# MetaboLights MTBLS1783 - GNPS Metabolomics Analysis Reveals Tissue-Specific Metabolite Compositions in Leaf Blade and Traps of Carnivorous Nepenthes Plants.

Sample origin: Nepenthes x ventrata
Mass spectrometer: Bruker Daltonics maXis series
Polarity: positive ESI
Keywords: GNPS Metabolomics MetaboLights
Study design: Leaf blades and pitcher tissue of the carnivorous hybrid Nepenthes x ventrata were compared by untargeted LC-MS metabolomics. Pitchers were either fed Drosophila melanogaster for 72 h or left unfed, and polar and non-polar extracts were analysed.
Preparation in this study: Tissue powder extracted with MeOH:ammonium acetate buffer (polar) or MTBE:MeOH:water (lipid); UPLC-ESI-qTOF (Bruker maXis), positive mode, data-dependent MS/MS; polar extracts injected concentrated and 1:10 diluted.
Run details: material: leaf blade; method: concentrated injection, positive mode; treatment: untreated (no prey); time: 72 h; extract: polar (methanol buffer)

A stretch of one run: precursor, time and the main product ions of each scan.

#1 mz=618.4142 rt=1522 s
<peaks>
445.2003 ... 67
446.2096 ... 83
447.2186 ... 140
473.1956 ... 99
474.2030 ... 143
475.2110 ... 174
533.2538 ... 501
561.2491 ... 999
593.2772 ... 297
618.4147 ... 71
</peaks>

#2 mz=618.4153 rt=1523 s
<peaks>
446.2097 ... 77
447.2188 ... 163
473.1985 ... 115
474.2050 ... 161
475.2122 ... 153
487.2141 ... 67
533.2540 ... 493
561.2498 ... 999
593.2765 ... 271
618.4166 ... 73
</peaks>

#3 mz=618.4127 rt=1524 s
<peaks>
446.2097 ... 80
447.2175 ... 121
473.1961 ... 85
474.2045 ... 144
475.2103 ... 150
487.2136 ... 77
501.2285 ... 66
533.2551 ... 474
561.2491 ... 999
593.2763 ... 264
</peaks>

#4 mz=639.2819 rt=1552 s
<peaks>
420.2286 ... 205
421.2383 ... 285
462.2039 ... 159
475.2166 ... 182
477.2238 ... 348
478.2267 ... 244
563.2637 ... 205
622.2803 ... 999
623.2789 ... 393
639.2828 ... 654
</peaks>

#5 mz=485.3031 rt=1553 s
<peaks>
88.0737 ... 132
99.0627 ... 146
161.0443 ... 120
186.9620 ... 118
205.8780 ... 122
216.9827 ... 108
283.1699 ... 190
331.1236 ... 125
483.3138 ... 113
485.3035 ... 999
</peaks>

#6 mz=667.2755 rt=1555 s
<peaks>
479.2092 ... 344
480.2132 ... 255
494.2331 ... 187
517.2229 ... 673
549.2485 ... 435
550.2510 ... 220
593.2454 ... 421
594.2379 ... 221
607.2507 ... 170
667.2756 ... 999
</peaks>

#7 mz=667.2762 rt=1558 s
<peaks>
479.2068 ... 425
494.2304 ... 274
517.2214 ... 699
518.2279 ... 243
549.2508 ... 800
550.2535 ... 216
593.2399 ... 791
594.2419 ... 302
607.2518 ... 237
667.2770 ... 999
</peaks>

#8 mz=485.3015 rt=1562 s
<peaks>
73.0277 ... 89
113.1049 ... 93
160.9727 ... 89
184.0524 ... 105
204.0643 ... 119
206.9963 ... 103
357.6694 ... 111
358.1554 ... 135
359.1550 ... 101
485.3036 ... 999
</peaks>

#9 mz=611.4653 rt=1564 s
<peaks>
95.0861 ... 152
107.0851 ... 225
109.1007 ... 131
119.0865 ... 245
145.1030 ... 155
157.0982 ... 168
167.0703 ... 133
185.1366 ... 130
335.2576 ... 160
611.4695 ... 999
</peaks>

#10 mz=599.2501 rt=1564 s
<peaks>
95.0839 ... 171
187.1205 ... 131
369.2116 ... 148
425.1960 ... 273
462.1973 ... 184
468.2328 ... 134
484.2468 ... 321
512.2419 ... 486
513.2472 ... 204
599.2515 ... 999
</peaks>

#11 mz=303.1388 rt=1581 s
<peaks>
187.0682 ... 112
192.1008 ... 137
199.0780 ... 125
236.1132 ... 164
237.1194 ... 323
243.1202 ... 999
244.1204 ... 153
250.1081 ... 143
252.1283 ... 132
273.1306 ... 166
</peaks>

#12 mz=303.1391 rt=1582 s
<peaks>
186.0765 ... 86
193.0770 ... 140
199.0740 ... 192
206.0636 ... 149
213.0918 ... 100
220.0789 ... 109
236.1128 ... 274
237.1175 ... 178
243.1203 ... 999
252.1264 ... 106
</peaks>

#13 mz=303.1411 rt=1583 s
<peaks>
167.0651 ... 93
199.0769 ... 95
206.0791 ... 154
236.1127 ... 502
237.1213 ... 240
243.1211 ... 999
244.1225 ... 91
252.1262 ... 137
257.1138 ... 184
273.1373 ... 137
</peaks>

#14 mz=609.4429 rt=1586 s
<peaks>
57.0343 ... 990
69.0689 ... 549
81.0680 ... 747
95.0840 ... 999
109.0646 ... 945
109.1015 ... 819
121.1007 ... 783
135.1181 ... 729
145.1028 ... 774
275.1993 ... 621
</peaks>

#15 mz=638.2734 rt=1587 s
<peaks>
465.2268 ... 351
466.2344 ... 312
514.2271 ... 334
521.2458 ... 394
521.7418 ... 330
535.2663 ... 455
552.2739 ... 406
565.2604 ... 371
581.2794 ... 687
638.2762 ... 999
</peaks>

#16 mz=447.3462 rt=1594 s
<peaks>
69.0700 ... 455
123.1152 ... 214
139.0388 ... 420
151.0745 ... 240
165.0539 ... 203
167.0698 ... 999
168.0728 ... 193
181.0494 ... 194
429.3379 ... 241
447.3507 ... 625
</peaks>

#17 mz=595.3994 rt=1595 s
<peaks>
67.0541 ... 29
78.0475 ... 32
91.0536 ... 60
147.0438 ... 953
148.0477 ... 84
149.0601 ... 61
165.0540 ... 121
167.0699 ... 999
168.0737 ... 75
593.2759 ... 44
</peaks>

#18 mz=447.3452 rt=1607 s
<peaks>
55.0535 ... 342
69.0697 ... 276
81.0693 ... 273
139.0381 ... 698
151.0738 ... 444
165.0567 ... 298
167.0695 ... 999
181.0484 ... 739
429.3351 ... 306
447.3497 ... 924
</peaks>

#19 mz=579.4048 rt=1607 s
<peaks>
83.0858 ... 38
107.0494 ... 133
147.0448 ... 46
165.1610 ... 29
191.0700 ... 62
297.1126 ... 999
298.1151 ... 167
337.1461 ... 50
561.3958 ... 63
579.4077 ... 52
</peaks>

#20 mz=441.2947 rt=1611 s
<peaks>
69.0695 ... 128
80.9797 ... 141
83.0840 ... 239
105.0683 ... 132
107.0887 ... 196
109.1012 ... 132
133.0987 ... 145
226.2084 ... 132
423.3607 ... 181
441.2926 ... 999
</peaks>

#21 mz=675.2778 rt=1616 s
<peaks>
514.2251 ... 93
529.2551 ... 87
565.2844 ... 285
566.2817 ... 156
573.2483 ... 84
584.2436 ... 336
587.2607 ... 391
588.2669 ... 210
616.2657 ... 79
675.2797 ... 999
</peaks>

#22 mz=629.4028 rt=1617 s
<peaks>
73.0484 ... 106
149.0469 ... 180
223.0624 ... 229
225.0594 ... 142
268.0040 ... 155
281.0454 ... 159
364.1589 ... 110
371.1029 ... 119
445.1152 ... 112
629.4009 ... 999
</peaks>

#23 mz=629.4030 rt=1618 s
<peaks>
89.0592 ... 95
109.1012 ... 80
165.1708 ... 68
223.0590 ... 108
266.9979 ... 72
281.0543 ... 77
299.0596 ... 80
371.0988 ... 107
372.1031 ... 85
629.4019 ... 999
</peaks>

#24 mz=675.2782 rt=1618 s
<peaks>
511.2153 ... 110
529.2603 ... 134
565.2845 ... 280
573.2458 ... 140
574.2520 ... 152
584.2432 ... 230
587.2663 ... 148
588.2748 ... 276
589.2643 ... 120
675.2799 ... 999
</peaks>

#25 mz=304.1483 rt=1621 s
<peaks>
193.0753 ... 124
194.0837 ... 77
200.0824 ... 89
207.0893 ... 168
208.0988 ... 168
215.0854 ... 106
237.1205 ... 999
238.1219 ... 139
244.1305 ... 206
274.1348 ... 110
</peaks>

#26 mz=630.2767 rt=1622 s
<peaks>
59.0533 ... 107
73.0467 ... 89
85.1018 ... 89
113.0613 ... 81
119.0856 ... 73
207.0358 ... 105
332.1506 ... 77
432.6940 ... 85
628.4946 ... 81
630.2763 ... 999
</peaks>

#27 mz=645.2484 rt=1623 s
<peaks>
89.0592 ... 107
95.0836 ... 99
167.0707 ... 124
189.1228 ... 94
211.2011 ... 92
277.1823 ... 112
509.3892 ... 92
541.4031 ... 99
586.2167 ... 97
645.2464 ... 999
</peaks>

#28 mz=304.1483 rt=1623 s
<peaks>
193.0753 ... 98
194.0830 ... 96
201.0904 ... 63
207.0906 ... 75
208.0999 ... 60
230.1296 ... 70
237.1196 ... 999
244.1286 ... 336
258.1252 ... 125
274.1354 ... 77
</peaks>

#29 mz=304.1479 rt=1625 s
<peaks>
193.0754 ... 109
200.0836 ... 95
201.0877 ... 78
207.0908 ... 79
208.0952 ... 67
237.1193 ... 999
238.1232 ... 68
244.1276 ... 316
258.1248 ... 93
274.1407 ... 70
</peaks>

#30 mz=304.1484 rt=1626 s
<peaks>
193.0751 ... 51
200.0833 ... 111
207.0924 ... 63
208.0976 ... 98
237.1198 ... 999
238.1228 ... 63
244.1263 ... 302
249.1196 ... 61
258.1257 ... 127
274.1372 ... 66
</peaks>

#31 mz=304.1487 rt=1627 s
<peaks>
193.0746 ... 41
200.0822 ... 42
207.0928 ... 39
208.0979 ... 57
230.1310 ... 57
237.1200 ... 999
238.1229 ... 83
244.1268 ... 317
258.1258 ... 67
274.1385 ... 61
</peaks>

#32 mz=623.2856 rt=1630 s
<peaks>
435.2087 ... 103
450.2327 ... 101
477.2290 ... 123
478.2365 ... 88
545.2576 ... 87
549.2482 ... 86
564.2761 ... 529
565.2780 ... 233
605.2774 ... 114
623.2897 ... 999
</peaks>
